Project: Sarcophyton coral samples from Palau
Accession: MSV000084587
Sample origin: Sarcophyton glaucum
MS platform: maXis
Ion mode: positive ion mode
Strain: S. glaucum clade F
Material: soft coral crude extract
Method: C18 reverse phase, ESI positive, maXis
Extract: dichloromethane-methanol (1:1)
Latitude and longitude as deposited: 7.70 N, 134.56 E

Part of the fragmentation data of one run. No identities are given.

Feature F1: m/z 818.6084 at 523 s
mass/charge  norm. int.
86.0618  6
146.9553  23
184.0508  100
185.0555  8
613.5570  22
614.5597  5
635.5363  25
636.5409  14
683.4286  6
759.5347  88
760.5372  49
761.4799  6
761.5399  11
762.5474  4
763.5109  8
764.5203  6
798.5861  6
816.6100  9
818.6084  65

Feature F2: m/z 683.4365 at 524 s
mass/charge  norm. int.
84.9931  4
147.9875  4
187.0890  4
352.1884  4
353.1996  92
354.2022  26
369.1950  10
370.1980  4
429.2163  5
432.2453  4
556.4683  14
574.4810  16
575.4854  5
680.5804  7
681.4183  8
681.4969  13
683.4377  100

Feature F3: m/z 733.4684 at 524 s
mass/charge  norm. int.
79.0171  1
109.0699  1
119.0542  2
131.0566  1
133.0735  1
135.0888  1
154.9852  1
161.1120  1
182.0340  1
184.0511  17
231.1183  1
297.1747  1
321.3017  8
322.3057  2
325.2590  3
329.1994  2
361.2627  5
369.1943  17
370.2013  4
371.2061  1
376.2885  1
387.2048  3
428.3703  2
429.2174  10
430.2248  2
432.3146  2
449.2610  4
450.2659  2
555.4703  1
613.5533  1
673.4427  4
674.4548  4
679.4744  2
730.6046  2
731.4597  1
733.4671  100

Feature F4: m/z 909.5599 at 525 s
mass/charge  norm. int.
104.0754  2
132.0730  1
184.0495  1
185.0567  1
207.9785  1
239.2234  1
257.2112  1
313.2654  1
314.2734  1
347.0830  1
653.3183  2
654.3268  1
659.3608  6
660.3636  2
661.3835  1
738.5495  1
747.5023  1
851.5594  1
892.6246  1
906.7798  1
909.5596  100

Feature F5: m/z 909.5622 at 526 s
mass/charge  norm. int.
104.0743  5
132.0739  3
184.0510  4
207.9791  6
282.9659  1
305.9631  1
313.2598  1
324.9884  1
365.0987  1
379.2440  1
390.0252  2
402.3106  1
473.2953  2
518.4946  1
520.5046  1
572.5042  1
653.3157  2
654.3198  1
654.5594  1
659.3618  8
660.3689  3
679.4764  1
708.4821  1
723.5985  1
747.5018  1
768.6031  1
818.6158  1
851.5602  3
852.5751  2
892.6139  2
893.6349  2
906.7780  1
907.6012  1
907.7332  1
907.7792  1
909.5607  100

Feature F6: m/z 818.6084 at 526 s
mass/charge  norm. int.
86.0612  5
146.9554  31
184.0510  63
517.2722  4
613.5544  13
614.5580  10
635.5383  28
636.5415  14
637.5486  4
759.5332  100
760.5356  55
761.4819  8
761.5378  15
763.5157  9
798.5956  8
815.6371  5
816.6013  19
818.6071  81

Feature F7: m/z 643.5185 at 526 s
mass/charge  norm. int.
262.2368  54
263.2416  10
264.2527  9
280.2489  21
281.2542  5
387.2046  6
500.4791  88
501.4826  37
502.4923  17
518.4901  100
519.4930  35
520.5018  16
625.5080  6
640.5151  6
641.4303  6

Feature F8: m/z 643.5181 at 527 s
mass/charge  norm. int.
262.2371  58
263.2405  14
264.2509  5
280.2494  23
281.2518  6
500.4794  93
501.4834  37
502.4897  8
518.4907  100
519.4940  39
520.4989  11
625.5062  5

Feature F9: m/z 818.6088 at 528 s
mass/charge  norm. int.
86.0608  8
104.0748  8
146.9552  32
184.0507  64
517.2767  22
518.2810  7
543.2892  6
613.5576  17
614.5577  9
635.5384  34
636.5402  15
759.5320  100
760.5386  55
761.5406  10
763.5201  4
798.5926  12
799.5956  5
816.6039  24
818.6083  75

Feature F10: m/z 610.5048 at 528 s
mass/charge  norm. int.
84.9933  10
85.0667  2
95.0515  7
109.0701  9
123.0876  3
144.0750  6
151.1206  3
157.0262  3
165.1384  8
175.1261  3
193.1368  16
239.2192  3
257.2294  4
295.1771  54
296.1800  10
310.2982  3
355.1783  4
357.1920  3
551.4276  2
607.4429  4
608.4321  3
608.6754  3
610.5045  100

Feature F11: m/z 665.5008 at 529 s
mass/charge  norm. int.
129.9742  19
147.9868  87
300.2782  10
321.1711  4
359.2097  4
381.1970  5
538.5175  35
539.5221  13
540.4725  90
541.4762  34
542.4775  5
558.4839  99
559.4885  36
560.4974  6
607.4163  4
663.4562  6
665.5000  100

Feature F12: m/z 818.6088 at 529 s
mass/charge  norm. int.
86.0617  5
104.0741  7
146.9551  26
184.0506  73
185.0556  6
517.2702  5
543.2916  4
613.5549  14
614.5577  7
635.5373  27
636.5418  13
687.4839  8
759.5336  100
760.5339  43
761.5360  12
763.5165  6
798.5923  11
799.5975  7
816.6013  33
818.6064  70

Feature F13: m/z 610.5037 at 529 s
mass/charge  norm. int.
81.0336  2
84.9930  14
95.0518  6
109.0695  7
123.0870  3
135.0882  2
144.0743  3
151.1236  5
157.0231  3
165.1393  7
166.1412  2
175.1241  4
193.1364  20
194.1404  3
239.2184  4
257.2295  7
258.2310  3
275.2402  2
282.2646  2
295.1767  49
296.1787  10
297.1894  3
355.1794  3
551.4204  2
553.4238  3
608.6708  3
610.5034  100

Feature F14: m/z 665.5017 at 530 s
mass/charge  norm. int.
129.9740  13
147.9868  84
300.2758  6
359.2094  5
381.1960  5
538.5175  26
539.5239  10
540.4719  86
541.4760  35
542.4802  7
558.4836  95
559.4871  41
560.4874  7
663.4578  6
665.5005  100

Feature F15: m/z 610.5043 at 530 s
mass/charge  norm. int.
84.9930  16
95.0516  6
107.0533  2
109.0702  7
123.0865  3
135.0888  3
144.0745  6
151.1206  3
165.1392  6
175.1254  5
177.1412  2
193.1375  20
194.1411  3
195.1530  4
211.1496  2
239.2188  7
257.2319  8
275.2472  3
279.1808  3
295.1772  49
296.1803  9
297.1894  7
298.1998  2
353.1598  3
355.1790  2
357.1946  2
359.2072  2
581.4220  4
608.6707  5
610.5032  100

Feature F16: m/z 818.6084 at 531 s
mass/charge  norm. int.
86.0612  9
104.0754  8
132.0724  4
146.9555  25
184.0505  91
185.0541  4
613.5570  15
614.5602  5
635.5374  30
636.5376  12
637.5474  4
687.4836  8
759.5328  100
760.5347  54
761.5432  14
763.5183  6
798.5906  20
799.5945  9
816.6045  39
818.6075  77

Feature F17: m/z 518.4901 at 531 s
mass/charge  norm. int.
79.0171  6
81.0344  6
95.0512  8
97.0676  4
105.0388  4
109.0689  4
119.0552  7
133.0729  7
245.2092  5
256.2429  7
262.2386  17
263.2415  5
280.2490  44
281.2543  11
334.3017  9
500.4778  100
501.4829  39
502.4826  8
518.4923  44

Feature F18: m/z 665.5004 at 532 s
mass/charge  norm. int.
129.9738  16
147.9871  87
282.2663  4
300.2746  6
538.5168  26
539.5214  11
540.4724  79
541.4767  34
542.4765  7
558.4833  94
559.4886  39
560.4915  5
665.4995  100

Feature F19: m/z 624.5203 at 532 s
mass/charge  norm. int.
477.9854  4
540.0034  11
622.0287  100
624.5200  17

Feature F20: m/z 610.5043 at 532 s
mass/charge  norm. int.
81.0341  5
84.9931  34
95.0524  8
97.0672  7
109.0699  9
111.0517  3
111.0840  2
121.0702  2
123.0878  4
137.1041  4
144.0750  7
149.1072  2
151.1227  5
157.0267  3
165.1394  8
171.0417  3
175.1238  4
177.1410  8
193.1371  20
194.1389  2
195.1515  12
239.2194  9
257.2318  15
275.2429  5
279.1807  7
295.1769  58
296.1801  15
297.1923  39
298.1942  5
356.2647  3
357.1899  2
359.2124  4
608.6698  5
610.5028  100

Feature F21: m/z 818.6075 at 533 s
mass/charge  norm. int.
86.0622  7
104.0746  11
132.0747  5
146.9554  27
184.0507  100
185.0533  5
613.5552  15
614.5615  5
635.5388  31
636.5408  13
687.4787  10
759.5341  96
760.5363  51
761.4775  8
761.5424  12
763.5294  5
798.5909  17
799.5995  10
815.6374  5
816.6033  50
818.6070  71

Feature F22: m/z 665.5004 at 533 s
mass/charge  norm. int.
129.9741  19
147.9869  93
300.2774  6
381.1960  4
538.5175  25
539.5195  11
540.4716  86
541.4754  33
542.4755  5
558.4841  97
559.4871  40
560.4941  6
665.4984  100

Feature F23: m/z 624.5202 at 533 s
mass/charge  norm. int.
477.9843  5
540.0034  12
558.0149  4
622.0284  100
624.5198  23

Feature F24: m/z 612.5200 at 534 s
mass/charge  norm. int.
83.0493  1
84.9929  17
85.0659  1
95.0510  4
97.0675  2
109.0699  3
111.0486  1
111.0858  1
121.0692  1
123.0862  2
135.0880  1
144.0744  5
149.1078  1
165.1397  2
175.1252  1
177.1402  6
193.1373  4
195.1519  7
239.2206  3
257.2324  5
258.2346  1
275.2451  1
279.1807  2
295.1769  13
296.1807  2
297.1928  24
298.1958  5
356.2697  2
359.2131  2
610.5035  25
612.5186  100

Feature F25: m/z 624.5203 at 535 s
mass/charge  norm. int.
477.9833  5
540.0028  12
558.0155  4
622.0287  100
624.5201  23

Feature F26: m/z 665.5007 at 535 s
mass/charge  norm. int.
101.9387  4
129.9744  18
137.0325  7
147.9870  81
282.2647  4
300.2766  10
411.2835  5
538.5182  36
539.5231  12
540.4722  86
541.4759  36
542.4781  5
558.4844  91
559.4863  40
560.4922  5
665.4998  100

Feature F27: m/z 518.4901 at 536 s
mass/charge  norm. int.
69.0304  5
97.0324  5
119.0549  4
256.2492  7
262.2364  29
263.2430  7
280.2491  59
281.2513  14
334.2996  9
500.4778  100
501.4836  42
502.4839  8
518.4889  39

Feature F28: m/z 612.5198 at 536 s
mass/charge  norm. int.
83.0502  1
84.9931  23
95.0510  2
97.0674  2
109.0699  2
121.0722  2
123.0869  1
135.0887  1
144.0754  5
151.1232  1
171.0410  1
177.1408  6
178.1453  1
193.1373  2
195.1541  8
239.2195  3
257.2326  4
258.2342  1
275.2430  2
295.1766  3
297.1932  25
298.1960  5
356.2696  2
357.1934  1
610.5048  9
612.5196  100

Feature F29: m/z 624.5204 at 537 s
mass/charge  norm. int.
477.9851  4
540.0034  12
622.0286  100
624.5196  26

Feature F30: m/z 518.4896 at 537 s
mass/charge  norm. int.
96.0473  5
109.0705  10
121.0696  5
135.0898  5
147.0901  6
256.2464  8
262.2379  21
263.2360  6
280.2492  46
281.2543  9
334.3072  5
500.4807  100
501.4830  48
502.4842  8
518.4869  44

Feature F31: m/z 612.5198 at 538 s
mass/charge  norm. int.
84.9931  18
95.0521  2
97.0681  1
109.0694  1
111.0851  2
121.0715  1
135.0888  1
144.0750  4
177.1408  7
193.1381  1
195.1529  8
196.1561  1
239.2196  4
240.2213  1
257.2317  4
275.2444  2
295.1783  2
297.1931  25
298.1964  5
333.1931  1
356.2705  2
610.5048  5
612.5191  100

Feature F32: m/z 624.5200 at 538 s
mass/charge  norm. int.
477.9846  5
540.0033  13
558.0144  4
622.0289  100
624.5196  21

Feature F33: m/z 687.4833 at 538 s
mass/charge  norm. int.
133.0731  1
147.9876  1
151.9584  2
169.9716  10
170.9744  1
184.0521  2
262.2376  1
339.1858  1
353.1993  2
354.2050  1
355.1752  1
356.1891  2
357.1886  2
369.1940  1
370.1943  1
371.2117  6
372.2223  2
373.1919  1
431.2337  8
432.2388  2
433.2537  1
501.4833  1
518.4904  1
519.4953  1
560.4885  1
578.5093  1
625.4406  1
627.4591  8
628.4645  4
629.4631  1
684.4506  3
684.5475  1
684.5863  1
685.4496  9
685.5215  2
687.4833  100

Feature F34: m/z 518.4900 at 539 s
mass/charge  norm. int.
81.0349  4
93.0365  4
94.0320  5
95.0525  16
97.0660  5
105.0378  8
109.0691  15
119.0532  6
133.0768  5
137.0683  4
161.1095  5
256.2458  4
262.2345  24
263.2412  5
264.2535  5
280.2492  57
281.2517  12
334.3011  10
335.3048  5
500.4764  100
501.4829  43
502.4862  11
518.4888  39

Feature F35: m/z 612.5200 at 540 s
mass/charge  norm. int.
84.9930  18
85.9969  1
95.0514  2
97.0675  2
109.0695  2
121.0712  1
144.0757  4
177.1403  7
195.1535  8
239.2197  5
257.2313  5
295.1757  1
297.1928  25
298.1964  7
353.1626  2
356.2707  2
359.2137  1
609.4143  2
610.5062  3
612.5193  100

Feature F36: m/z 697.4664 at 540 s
mass/charge  norm. int.
84.9937  2
104.0756  2
105.0359  2
119.0508  1
121.0715  2
132.0751  2
147.0888  1
149.1043  2
157.0742  1
189.1046  1
264.2570  1
269.1738  1
279.1641  1
297.1773  1
315.1825  2
329.1989  2
369.1948  18
370.1979  5
371.2108  2
381.2331  1
383.2148  1
383.3597  2
387.2028  2
428.3696  1
429.2186  8
430.2214  2
449.2686  1
571.4955  1
637.4468  6
638.4392  2
694.5278  3
694.6205  2
695.4188  1
695.5191  7
695.6271  1
697.4674  100

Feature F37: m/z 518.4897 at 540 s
mass/charge  norm. int.
69.0293  5
95.0500  4
97.0703  5
119.0549  10
121.0715  7
135.0872  7
245.2091  4
262.2358  15
263.2392  5
280.2495  37
281.2571  7
334.3005  9
335.3083  5
500.4785  100
501.4816  42
502.4885  7
515.3510  5
518.4883  37

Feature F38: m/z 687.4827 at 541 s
mass/charge  norm. int.
108.0160  3
119.0560  2
149.1058  3
151.9573  3
169.9711  17
184.0507  2
187.1233  2
213.1452  2
300.1910  2
350.2946  14
351.3018  3
353.2035  2
354.2008  2
355.2065  2
357.1930  2
369.1932  2
371.2113  8
372.2147  2
385.1934  2
414.2943  4
431.2331  5
432.2411  3
438.3003  2
518.4918  2
569.4494  2
578.5157  2
624.4884  2
627.4534  5
628.4691  3
629.4771  4
630.4861  2
684.4438  4
684.6050  2
685.4424  11
685.5185  5
687.4832  100

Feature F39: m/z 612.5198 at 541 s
mass/charge  norm. int.
83.0499  1
84.9930  21
85.9968  1
95.0522  1
97.0673  2
109.0702  1
111.0854  1
121.0717  1
144.0747  4
177.1409  7
178.1437  1
195.1528  8
239.2201  4
257.2315  4
275.2424  1
297.1930  26
298.1962  5
353.1631  1
356.2706  2
610.5048  2
612.5197  100

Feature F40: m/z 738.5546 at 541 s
mass/charge  norm. int.
95.0516  7
109.0695  11
123.0879  8
159.0926  9
184.0518  27
215.1579  9
231.1950  7
243.1934  38
260.2207  100
261.2234  22
263.2206  9
278.2333  30
280.2489  60
281.2537  17
361.2654  10
362.2925  10
376.3119  28
377.3139  8
394.3233  20
449.2564  9
467.2722  7
494.4641  10
510.4633  15
522.4621  28
523.4692  11
540.4740  35
541.4777  13
542.4887  8
558.4864  45
559.4893  18
613.5539  9
679.4673  9
720.5413  13
721.5347  7
735.4967  10
736.5356  10
